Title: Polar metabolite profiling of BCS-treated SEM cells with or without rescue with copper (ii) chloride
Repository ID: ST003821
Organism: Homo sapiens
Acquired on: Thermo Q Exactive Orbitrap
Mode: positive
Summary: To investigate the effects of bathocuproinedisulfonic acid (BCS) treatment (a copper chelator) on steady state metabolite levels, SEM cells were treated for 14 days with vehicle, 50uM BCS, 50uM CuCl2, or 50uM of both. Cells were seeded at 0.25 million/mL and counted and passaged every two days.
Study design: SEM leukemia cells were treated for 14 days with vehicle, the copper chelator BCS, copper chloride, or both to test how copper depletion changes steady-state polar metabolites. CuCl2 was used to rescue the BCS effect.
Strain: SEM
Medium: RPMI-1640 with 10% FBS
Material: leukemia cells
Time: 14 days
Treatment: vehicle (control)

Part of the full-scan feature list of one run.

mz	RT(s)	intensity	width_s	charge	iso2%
235.169	121	3.4e5	21	-	-
119.085	121	3.4e5	15	-	-
258.148	121	3.4e5	9	-	-
347.184	121	3.2e5	10	-	-
251.200	121	3.2e5	12	-	-
256.154	121	3.1e5	6	-	-
487.098	121	2.9e5	10	-	-
225.148	121	2.9e5	13	-	-
297.184	121	2.9e5	16	-	-
109.101	121	2.9e5	18	-	-
254.211	121	2.7e5	12	-	-
123.117	121	2.6e5	22	-	-
301.179	121	2.4e5	16	-	-
125.096	121	2.4e5	21	-	-
115.075	121	2.4e5	25	-	-
276.195	121	2.2e5	15	-	-
197.153	121	2.0e5	6	-	-
299.199	123	7.3e5	16	-	-
276.159	123	6.2e5	9	-	-
153.091	123	4.5e5	16	-	-
219.101	123	4.5e5	15	-	-
482.323	123	4.3e5	12	-	-
171.102	123	4.1e5	9	-	-
297.134	123	3.9e5	13	-	-
787.659	123	3.9e5	21	-	-
259.169	123	3.8e5	12	-	-
648.625	123	3.6e5	22	-	-
185.117	123	3.4e5	10	-	-
508.375	123	3.3e5	9	-	-
706.579	123	3.3e5	10	-	-
221.138	123	3.3e5	6	-	-
211.133	123	3.1e5	16	-	-
319.189	123	2.5e5	9	-	-
179.107	123	2.4e5	16	-	-
329.137	123	2.2e5	9	-	-
330.336	124	6.8e5	13	-	-
352.131	124	6.6e5	7	-	-
114.037	124	6.4e5	6	-	-
123.080	124	5.8e5	19	-	-
207.159	124	5.5e5	7	-	-
